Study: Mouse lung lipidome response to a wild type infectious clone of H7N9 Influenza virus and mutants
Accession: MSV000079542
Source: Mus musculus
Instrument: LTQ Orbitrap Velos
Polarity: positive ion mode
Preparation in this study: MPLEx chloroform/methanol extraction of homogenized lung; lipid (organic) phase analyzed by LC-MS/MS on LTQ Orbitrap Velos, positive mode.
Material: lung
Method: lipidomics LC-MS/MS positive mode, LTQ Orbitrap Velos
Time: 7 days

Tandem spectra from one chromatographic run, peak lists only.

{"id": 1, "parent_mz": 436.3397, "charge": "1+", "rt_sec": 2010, "peaks": [[427.521, 3], [329.333, 3], [329.317, 3], [324.230, 25], [264.269, 9], [212.838, 3], [204.221, 3], [149.022, 21], [123.080, 4], [100.112, 100], [99.043, 3], [98.984, 38]]}

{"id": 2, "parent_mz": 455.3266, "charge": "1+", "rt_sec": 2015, "peaks": [[446.980, 12], [438.345, 22], [437.390, 75], [413.311, 6], [410.388, 17], [409.267, 6], [397.328, 16], [395.320, 31], [393.431, 6], [392.449, 21], [377.441, 8], [374.344, 7], [370.688, 8], [367.299, 14], [337.255, 9], [327.295, 6], [325.275, 8], [315.349, 18], [297.114, 5], [267.236, 9], [261.026, 5], [249.201, 6], [209.160, 6], [199.924, 6], [199.116, 100], [189.084, 5], [163.104, 82], [145.081, 10]]}

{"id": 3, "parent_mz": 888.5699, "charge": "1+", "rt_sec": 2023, "peaks": [[871.556, 9], [870.672, 67], [856.689, 9], [852.674, 9], [843.600, 6], [838.611, 6], [830.820, 7], [829.583, 20], [828.509, 17], [825.751, 7], [815.387, 9], [814.547, 20], [803.895, 9], [801.568, 62], [796.435, 6], [790.789, 10], [783.793, 6], [765.703, 7], [756.518, 5], [744.627, 9], [726.841, 7], [703.668, 100], [690.451, 5], [628.602, 8], [511.325, 23], [508.416, 8], [485.317, 13], [449.451, 6]]}

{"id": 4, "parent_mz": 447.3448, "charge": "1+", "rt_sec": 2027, "peaks": [[431.982, 3], [431.092, 42], [430.247, 7], [429.338, 19], [402.330, 3], [391.327, 2], [387.282, 3], [384.386, 4], [363.335, 4], [343.048, 2], [311.300, 4], [307.228, 41], [289.138, 100], [149.066, 6], [141.063, 79], [99.059, 16], [83.046, 2]]}

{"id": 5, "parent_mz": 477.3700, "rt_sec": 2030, "peaks": [[460.311, 13], [459.402, 41], [445.409, 2], [442.371, 3], [441.434, 13], [435.181, 3], [433.266, 4], [432.355, 100], [426.364, 2], [421.270, 2], [419.425, 6], [417.374, 6], [414.323, 3], [403.221, 3], [396.299, 3], [395.343, 3], [389.406, 3], [378.389, 2], [361.365, 3], [347.326, 3], [329.242, 5], [271.169, 2], [269.148, 2], [255.047, 4], [223.058, 3], [213.140, 3], [137.050, 4]]}

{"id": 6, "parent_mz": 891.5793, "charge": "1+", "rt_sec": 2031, "peaks": [[849.470, 35], [665.663, 35], [625.084, 39], [592.392, 40], [531.251, 53], [503.204, 62], [485.202, 84], [459.972, 37], [336.301, 37], [219.756, 37], [219.174, 100], [204.093, 32], [184.073, 52], [150.156, 31], [145.935, 38], [144.813, 41], [130.148, 37], [105.135, 35], [99.964, 34]]}

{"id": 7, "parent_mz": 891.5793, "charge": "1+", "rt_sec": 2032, "peaks": [[891.567, 82], [873.571, 59], [861.712, 92], [859.659, 8], [855.677, 17], [833.790, 8], [831.498, 9], [829.600, 6], [828.540, 13], [815.751, 6], [804.597, 21], [787.708, 6], [772.604, 6], [706.645, 50], [705.519, 6], [652.584, 8], [647.644, 100], [624.404, 77], [598.402, 14], [564.387, 10], [513.272, 16], [489.311, 13], [486.317, 11], [485.365, 14], [468.384, 7], [362.209, 7], [360.325, 6], [219.131, 13]]}

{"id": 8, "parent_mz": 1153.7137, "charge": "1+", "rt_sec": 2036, "peaks": [[1135.783, 39], [1096.543, 28], [1095.578, 15], [1094.132, 19], [1075.398, 13], [1072.655, 14], [1068.451, 26], [1050.127, 18], [1037.492, 21], [1017.706, 14], [883.690, 15], [847.809, 30], [846.704, 100], [845.679, 50], [844.720, 44], [797.420, 31], [748.914, 14], [700.579, 25], [683.690, 15], [682.690, 48], [575.766, 18], [522.378, 17], [520.894, 15], [504.670, 14], [503.941, 21], [499.866, 21], [493.271, 13], [437.521, 17]]}

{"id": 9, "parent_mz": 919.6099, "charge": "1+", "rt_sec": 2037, "peaks": [[901.843, 79], [875.602, 35], [861.722, 53], [859.880, 58], [858.638, 26], [856.547, 79], [845.631, 52], [834.851, 72], [832.594, 100], [822.477, 27], [819.613, 38], [813.520, 31], [807.990, 36], [788.095, 47], [764.632, 39], [747.813, 48], [734.714, 39], [691.497, 41], [684.574, 27], [680.463, 31], [625.221, 26], [621.634, 41], [615.305, 32], [563.357, 38], [561.627, 34], [529.450, 38], [505.442, 33], [387.351, 28]]}

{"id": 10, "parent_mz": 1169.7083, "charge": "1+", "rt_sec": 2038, "peaks": [[1152.990, 30], [1151.878, 100], [1138.919, 23], [1112.788, 21], [1111.577, 21], [1109.840, 23], [1092.152, 27], [1088.888, 20], [1084.323, 25], [1055.796, 17], [1007.520, 27], [999.620, 18], [998.014, 17], [953.707, 18], [949.980, 20], [913.547, 29], [879.621, 25], [878.875, 25], [840.599, 40], [839.034, 31], [830.773, 33], [815.694, 21], [813.225, 34], [775.686, 19], [743.442, 20], [702.569, 17], [553.532, 17], [436.491, 17]]}

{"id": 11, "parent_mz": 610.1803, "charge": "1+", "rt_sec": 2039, "peaks": [[418.993, 16], [415.035, 5], [400.982, 26], [359.025, 2], [355.068, 63], [344.975, 15], [339.039, 2], [326.965, 4], [299.060, 37], [285.008, 100], [281.050, 29], [268.977, 5], [266.997, 13], [239.094, 25], [225.042, 6], [221.083, 50], [184.072, 5], [167.054, 8], [149.044, 46], [147.065, 3]]}

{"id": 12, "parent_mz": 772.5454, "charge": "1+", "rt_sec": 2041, "peaks": [[772.553, 15], [754.614, 17], [729.351, 3], [714.365, 2], [713.575, 8], [674.712, 5], [631.541, 6], [587.658, 5], [554.465, 2], [553.481, 2], [534.405, 2], [516.365, 5], [496.389, 2], [184.017, 100]]}

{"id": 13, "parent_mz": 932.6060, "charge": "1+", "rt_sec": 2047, "peaks": [[918.085, 30], [914.606, 100], [874.569, 70], [872.593, 33], [870.454, 22], [861.500, 30], [847.455, 70], [845.708, 39], [844.569, 17], [796.457, 23], [789.578, 41], [788.443, 18], [770.704, 21], [746.611, 38], [672.650, 53], [669.453, 35], [632.391, 20], [627.658, 18], [576.329, 26], [560.283, 21], [526.140, 18], [517.438, 17], [497.255, 26], [492.351, 25], [472.331, 20], [451.371, 44], [380.187, 18], [287.028, 36]]}

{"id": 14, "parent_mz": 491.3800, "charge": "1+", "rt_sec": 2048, "peaks": [[482.924, 13], [474.339, 16], [473.365, 100], [472.730, 5], [459.494, 5], [456.433, 4], [455.499, 8], [447.207, 4], [446.500, 19], [445.893, 15], [435.294, 7], [433.156, 23], [431.355, 15], [428.398, 12], [417.371, 8], [403.097, 20], [392.299, 5], [391.381, 7], [377.358, 6], [341.228, 8], [291.212, 5], [273.282, 9], [224.153, 6], [195.160, 6], [181.187, 5], [170.041, 4], [149.078, 4], [123.055, 6]]}

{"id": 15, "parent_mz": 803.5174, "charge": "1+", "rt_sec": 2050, "peaks": [[786.563, 4], [785.525, 100], [758.765, 5], [745.556, 5], [729.638, 9], [717.442, 5], [716.509, 3], [711.569, 7], [705.656, 6], [669.872, 3], [663.722, 4], [662.592, 4], [649.627, 9], [631.501, 10], [618.678, 37], [617.495, 5], [613.542, 4], [604.592, 3], [475.377, 5], [465.243, 10], [386.365, 5], [385.293, 78], [339.266, 91], [337.401, 10], [311.291, 12], [293.238, 9], [201.162, 3], [184.084, 7]]}

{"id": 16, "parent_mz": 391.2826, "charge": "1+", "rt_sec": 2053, "peaks": [[373.406, 7], [279.155, 98], [261.055, 23], [233.160, 3], [167.027, 22], [149.006, 100], [113.106, 30]]}

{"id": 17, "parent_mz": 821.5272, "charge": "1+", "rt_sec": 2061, "peaks": [[762.469, 6], [680.493, 5], [638.478, 31], [637.468, 5], [626.285, 5], [483.237, 6], [482.229, 6], [385.273, 33], [384.253, 5], [383.247, 5], [383.222, 4], [367.261, 7], [362.274, 6], [361.273, 4], [345.211, 4], [340.290, 10], [339.287, 100], [311.235, 22], [293.226, 11], [283.241, 5], [269.223, 9], [268.725, 4], [251.019, 4], [188.161, 4], [185.076, 8], [184.072, 87], [120.966, 15], [95.085, 5]]}

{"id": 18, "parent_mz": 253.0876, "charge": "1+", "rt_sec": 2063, "peaks": [[236.071, 8], [235.198, 97], [225.160, 8], [217.968, 2], [217.205, 29], [211.966, 5], [211.021, 100], [207.239, 16], [197.091, 7], [196.147, 2], [195.019, 83], [193.189, 13], [179.225, 5], [177.102, 2], [175.060, 5], [168.999, 8], [165.185, 10], [147.102, 3], [141.063, 5], [135.083, 6], [127.124, 3], [125.104, 4], [123.137, 5], [115.126, 2], [111.119, 6], [59.063, 50]]}

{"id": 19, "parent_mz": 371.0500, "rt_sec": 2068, "peaks": [[371.053, 6], [355.068, 17], [353.042, 4], [329.006, 11], [310.996, 10], [285.008, 15], [268.949, 7], [266.998, 2], [195.035, 100], [192.897, 2], [116.968, 15]]}

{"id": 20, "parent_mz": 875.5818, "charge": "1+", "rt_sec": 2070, "peaks": [[858.693, 12], [857.657, 63], [843.645, 7], [830.608, 25], [818.533, 13], [817.568, 46], [816.692, 13], [815.576, 27], [790.595, 63], [789.567, 32], [788.605, 19], [787.612, 17], [777.353, 8], [772.409, 7], [770.687, 30], [717.533, 11], [704.526, 8], [690.731, 100], [689.764, 8], [672.631, 10], [645.583, 7], [631.544, 13], [615.464, 11], [552.461, 10], [537.328, 12], [525.518, 8], [524.453, 9], [377.235, 11]]}

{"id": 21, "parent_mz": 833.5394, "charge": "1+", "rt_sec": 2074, "peaks": [[816.442, 4], [815.606, 8], [774.582, 3], [773.523, 2], [747.564, 22], [746.537, 7], [736.692, 2], [735.671, 3], [649.556, 11], [648.549, 100], [647.587, 12], [521.341, 2], [504.232, 3], [503.229, 14], [356.116, 8], [355.041, 10], [281.081, 3]]}

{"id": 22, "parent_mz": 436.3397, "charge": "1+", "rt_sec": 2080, "peaks": [[426.799, 4], [329.933, 3], [326.943, 3], [324.230, 15], [246.225, 3], [220.758, 3], [210.259, 4], [199.047, 3], [182.199, 3], [150.027, 4], [149.023, 18], [101.055, 3], [100.112, 100], [98.984, 31], [95.085, 4]]}

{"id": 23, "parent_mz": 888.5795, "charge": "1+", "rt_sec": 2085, "peaks": [[871.642, 7], [870.604, 51], [857.710, 45], [856.739, 15], [828.575, 13], [814.482, 15], [813.500, 6], [801.508, 62], [800.576, 100], [799.488, 6], [790.577, 11], [787.599, 8], [784.819, 5], [772.788, 6], [770.652, 6], [757.692, 6], [704.624, 12], [703.714, 85], [702.889, 13], [685.529, 10], [625.646, 6], [604.251, 7], [524.340, 9], [510.339, 5], [461.415, 5], [456.398, 69], [455.350, 52], [217.262, 6]]}

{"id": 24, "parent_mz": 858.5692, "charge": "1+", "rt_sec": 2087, "peaks": [[856.576, 3], [771.483, 58], [673.512, 39], [651.534, 19], [648.342, 3], [516.691, 3], [487.218, 6], [450.510, 3], [443.240, 3], [341.303, 5], [327.850, 3], [324.227, 3], [233.138, 3], [207.997, 100], [185.057, 4], [184.072, 74], [173.159, 3], [120.966, 16], [105.069, 4], [91.054, 4]]}

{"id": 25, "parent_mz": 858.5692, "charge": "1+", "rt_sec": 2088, "peaks": [[840.673, 21], [826.655, 3], [822.737, 3], [798.557, 2], [772.652, 2], [771.529, 44], [760.658, 3], [674.316, 3], [673.556, 100], [672.632, 4], [671.667, 4], [655.555, 3], [651.641, 7], [574.287, 2], [207.958, 4]]}

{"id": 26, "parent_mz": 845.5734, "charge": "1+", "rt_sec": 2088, "peaks": [[662.476, 4], [646.161, 2], [507.236, 11], [506.235, 12], [505.237, 4], [489.237, 3], [488.222, 4], [461.252, 4], [459.249, 4], [389.303, 4], [387.285, 3], [346.172, 5], [340.287, 7], [339.288, 9], [337.270, 4], [260.163, 8], [222.013, 5], [219.173, 100], [217.157, 14], [203.140, 3], [195.001, 9], [184.072, 31], [179.106, 4], [176.991, 4], [163.112, 3], [120.966, 18], [109.101, 3], [97.101, 3]]}

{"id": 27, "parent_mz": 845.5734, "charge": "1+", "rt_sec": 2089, "peaks": [[827.558, 18], [782.482, 5], [744.476, 3], [688.465, 9], [687.579, 3], [660.614, 15], [659.819, 2], [632.335, 59], [576.241, 10], [574.600, 2], [564.322, 100], [509.330, 5], [507.242, 19], [506.284, 16], [505.301, 7], [461.356, 4], [460.223, 4], [459.192, 6], [457.288, 5], [346.105, 19], [219.061, 37], [217.062, 10], [203.095, 3]]}

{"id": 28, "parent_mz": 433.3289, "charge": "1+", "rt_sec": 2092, "peaks": [[415.374, 2], [322.917, 5], [321.050, 4], [307.209, 43], [293.751, 3], [293.140, 49], [289.091, 81], [275.118, 100], [166.961, 4], [148.970, 8], [141.075, 76], [127.067, 76]]}

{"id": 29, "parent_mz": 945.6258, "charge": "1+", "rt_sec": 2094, "peaks": [[927.713, 44], [909.515, 13], [901.391, 23], [900.679, 51], [899.444, 13], [888.323, 16], [871.621, 27], [858.038, 16], [826.455, 16], [789.317, 21], [787.641, 32], [783.681, 24], [770.643, 100], [707.722, 15], [685.528, 55], [682.313, 16], [661.521, 22], [617.247, 13], [592.348, 63], [583.359, 20], [552.456, 69], [524.310, 29], [503.298, 14], [493.301, 16], [391.109, 12], [362.234, 37], [303.942, 13], [219.074, 31]]}

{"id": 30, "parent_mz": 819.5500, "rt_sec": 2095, "peaks": [[802.539, 9], [801.573, 39], [800.619, 7], [787.677, 4], [761.716, 4], [760.610, 4], [756.802, 3], [738.669, 4], [679.592, 4], [647.468, 3], [634.578, 52], [633.576, 8], [507.361, 13], [483.404, 7], [482.341, 9], [481.327, 100], [464.238, 4], [463.237, 7], [461.253, 5], [459.259, 40], [434.253, 4], [433.230, 26], [383.249, 4], [340.226, 22], [339.268, 31], [338.320, 25], [337.245, 20], [184.094, 3]]}

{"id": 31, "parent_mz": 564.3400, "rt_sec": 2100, "peaks": [[564.339, 3], [346.174, 40], [260.163, 33], [219.173, 100]]}

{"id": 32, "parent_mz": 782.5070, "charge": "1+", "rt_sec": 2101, "peaks": [[346.174, 33], [303.169, 24], [260.163, 50], [219.173, 100], [184.072, 39]]}

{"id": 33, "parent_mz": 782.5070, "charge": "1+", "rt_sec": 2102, "peaks": [[764.573, 3], [723.669, 3], [641.561, 3], [564.424, 100], [563.778, 6], [346.184, 43], [303.182, 9], [260.179, 41], [244.136, 2], [219.173, 4], [184.001, 4]]}

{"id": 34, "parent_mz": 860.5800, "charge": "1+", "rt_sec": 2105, "peaks": [[843.717, 8], [842.598, 41], [828.637, 6], [826.803, 3], [824.696, 3], [802.586, 5], [801.387, 11], [792.868, 3], [773.576, 38], [772.861, 3], [762.659, 8], [755.730, 3], [730.443, 4], [693.822, 7], [676.564, 3], [675.692, 100], [674.733, 4], [673.668, 5], [657.607, 9], [653.740, 14], [522.398, 4], [521.364, 4], [504.233, 8], [503.315, 13], [475.237, 3], [460.316, 3], [208.060, 6], [184.043, 4]]}

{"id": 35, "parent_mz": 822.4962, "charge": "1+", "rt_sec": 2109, "peaks": [[822.499, 100], [767.439, 11], [766.436, 14], [605.337, 15], [604.333, 21], [602.350, 6], [601.346, 9], [587.325, 42], [586.322, 60], [548.271, 4], [387.170, 11], [386.167, 36], [383.176, 4], [382.172, 13], [370.172, 8], [369.160, 20], [368.156, 62], [330.104, 4], [326.154, 6], [325.151, 18], [282.145, 10], [270.182, 6], [245.150, 7], [241.155, 8], [220.176, 9], [219.173, 37], [184.072, 19], [164.006, 21]]}

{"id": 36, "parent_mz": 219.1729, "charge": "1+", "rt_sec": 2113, "peaks": [[203.118, 17], [202.083, 8], [201.129, 100], [196.201, 2], [191.213, 20], [181.072, 3], [177.967, 32], [177.122, 25], [175.032, 10], [173.018, 16], [163.142, 27], [161.164, 10], [158.991, 29], [158.201, 4], [149.157, 40], [147.098, 2], [145.064, 69], [138.086, 3], [137.175, 7], [135.141, 25], [124.948, 3], [123.158, 6], [121.121, 10], [113.024, 2], [109.119, 18], [89.051, 11]]}

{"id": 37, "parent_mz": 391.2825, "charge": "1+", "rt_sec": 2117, "peaks": [[373.246, 8], [279.132, 100], [260.993, 25], [233.147, 2], [166.955, 19], [148.979, 94], [113.089, 32], [71.078, 11]]}

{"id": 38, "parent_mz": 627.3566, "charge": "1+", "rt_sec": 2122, "peaks": [[610.374, 5], [609.604, 10], [608.936, 4], [591.502, 3], [585.006, 3], [582.571, 5], [581.587, 2], [569.494, 3], [568.445, 3], [567.076, 5], [564.545, 7], [546.505, 3], [539.418, 2], [529.477, 3], [497.442, 4], [492.519, 3], [487.307, 3], [457.298, 2], [446.304, 3], [442.358, 6], [369.275, 3], [343.231, 4], [342.274, 4], [341.242, 100], [269.217, 4], [241.180, 4], [195.007, 29], [157.062, 2]]}

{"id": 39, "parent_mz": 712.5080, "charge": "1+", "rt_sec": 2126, "peaks": [[695.669, 26], [694.561, 43], [667.620, 8], [666.657, 8], [654.497, 14], [649.604, 21], [631.494, 10], [625.463, 8], [614.589, 31], [612.766, 8], [588.624, 13], [576.581, 100], [575.713, 15], [537.422, 10], [502.517, 9], [456.395, 15], [450.324, 22], [449.333, 22], [393.061, 21], [376.294, 10], [375.282, 15], [361.226, 8], [319.218, 8], [314.258, 11], [301.287, 12], [264.284, 14], [246.223, 19], [154.906, 9]]}

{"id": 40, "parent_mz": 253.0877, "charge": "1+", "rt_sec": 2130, "peaks": [[235.244, 100], [225.247, 4], [218.065, 3], [217.142, 21], [211.040, 73], [207.196, 14], [197.235, 4], [195.059, 61], [193.093, 11], [181.146, 3], [177.024, 5], [175.224, 6], [169.072, 5], [165.163, 5], [163.098, 2], [151.117, 3], [147.046, 2], [137.129, 3], [135.175, 2], [123.132, 2]]}

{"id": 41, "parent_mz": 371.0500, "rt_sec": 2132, "peaks": [[371.053, 6], [353.042, 4], [329.006, 11], [310.996, 10], [268.949, 8], [195.035, 100], [192.897, 2], [159.014, 3], [116.968, 15]]}

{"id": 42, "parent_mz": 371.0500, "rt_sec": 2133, "peaks": [[355.037, 13], [354.191, 2], [353.102, 27], [352.287, 3], [328.969, 100], [325.325, 6], [313.057, 3], [310.997, 11], [294.921, 12], [286.914, 2], [259.146, 32], [252.910, 2], [241.054, 11], [203.004, 2], [194.965, 19], [146.987, 7], [128.979, 8]]}

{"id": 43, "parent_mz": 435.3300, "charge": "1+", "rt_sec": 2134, "peaks": [[417.331, 62], [416.495, 12], [390.254, 10], [375.381, 9], [324.885, 14], [322.891, 65], [320.942, 15], [309.255, 26], [308.198, 15], [295.156, 20], [294.149, 23], [291.130, 100], [290.147, 83], [289.082, 32], [281.269, 10], [277.099, 80], [276.135, 77], [275.064, 31], [151.100, 8], [150.042, 7], [149.008, 8], [143.180, 16], [142.106, 57], [141.005, 65], [129.097, 7], [128.076, 44], [127.140, 48], [99.116, 18]]}

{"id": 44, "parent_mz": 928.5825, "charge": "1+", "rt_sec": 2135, "peaks": [[304.999, 4], [287.992, 15], [286.989, 100], [268.978, 3]]}

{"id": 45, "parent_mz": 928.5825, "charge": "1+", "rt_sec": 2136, "peaks": [[910.662, 5], [883.673, 3], [664.598, 7], [624.562, 3], [623.533, 100], [287.979, 8], [286.931, 62]]}

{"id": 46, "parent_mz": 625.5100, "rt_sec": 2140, "peaks": [[608.383, 24], [607.470, 72], [580.507, 19], [567.505, 18], [562.560, 19], [440.397, 42], [369.321, 20], [368.280, 33], [367.405, 15], [341.356, 32], [339.333, 54], [315.300, 56], [314.301, 100], [313.362, 74], [267.287, 13], [253.207, 19], [223.161, 14], [213.233, 17], [212.138, 18], [211.223, 14], [207.890, 17], [199.154, 20], [185.070, 16], [171.100, 22], [170.112, 14], [169.177, 13], [159.185, 19], [131.068, 18]]}

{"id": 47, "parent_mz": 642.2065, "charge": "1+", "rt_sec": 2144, "peaks": [[507.521, 3], [490.534, 3], [400.980, 3], [359.027, 31], [355.068, 97], [341.016, 18], [316.200, 3], [311.097, 6], [299.060, 54], [285.008, 92], [283.831, 2], [281.050, 37], [266.996, 13], [239.095, 5], [237.078, 100], [225.041, 23], [223.062, 29], [221.083, 7], [218.912, 3], [206.247, 3], [191.154, 3], [186.159, 3], [174.047, 3], [163.058, 4], [149.044, 16], [129.096, 3], [109.101, 3], [100.112, 7]]}

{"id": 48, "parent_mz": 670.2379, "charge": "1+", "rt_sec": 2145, "peaks": [[667.281, 5], [464.145, 9], [463.144, 6], [429.083, 7], [415.036, 5], [408.084, 11], [407.083, 10], [370.165, 22], [369.160, 12], [359.028, 18], [355.068, 100], [341.017, 15], [299.061, 14], [285.008, 24], [281.050, 11], [266.998, 6], [261.070, 8], [258.040, 9], [257.038, 25], [239.092, 5], [237.077, 21], [223.061, 11], [205.007, 5], [149.044, 7], [147.019, 10], [123.117, 5], [100.112, 19], [94.877, 5]]}

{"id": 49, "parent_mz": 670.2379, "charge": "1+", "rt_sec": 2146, "peaks": [[652.522, 3], [607.152, 22], [593.123, 89], [577.150, 9], [464.181, 3], [463.175, 9], [445.154, 45], [429.129, 7], [407.158, 5], [371.914, 3], [371.077, 85], [369.267, 3], [355.660, 4], [355.050, 100], [297.121, 2], [281.025, 3], [223.001, 15], [206.981, 6]]}

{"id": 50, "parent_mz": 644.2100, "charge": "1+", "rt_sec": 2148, "peaks": [[609.154, 16], [595.056, 100], [579.127, 6], [447.082, 20], [446.153, 4], [445.084, 5], [373.068, 27], [372.070, 11], [371.066, 20], [357.040, 22], [356.122, 9], [355.030, 14], [225.036, 5], [223.959, 3], [222.961, 8]]}

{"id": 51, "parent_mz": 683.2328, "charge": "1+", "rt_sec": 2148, "peaks": [[666.496, 7], [665.464, 51], [664.658, 46], [638.436, 100], [637.504, 23], [625.582, 21], [624.551, 53], [623.717, 10], [622.530, 7], [620.407, 7], [619.617, 8], [609.496, 12], [588.348, 8], [585.563, 13], [559.505, 14], [558.453, 7], [539.369, 8], [535.360, 7], [503.485, 9], [502.554, 8], [498.459, 25], [397.410, 15], [392.343, 7], [385.417, 8], [344.964, 7], [327.241, 9], [283.305, 7], [194.922, 7]]}
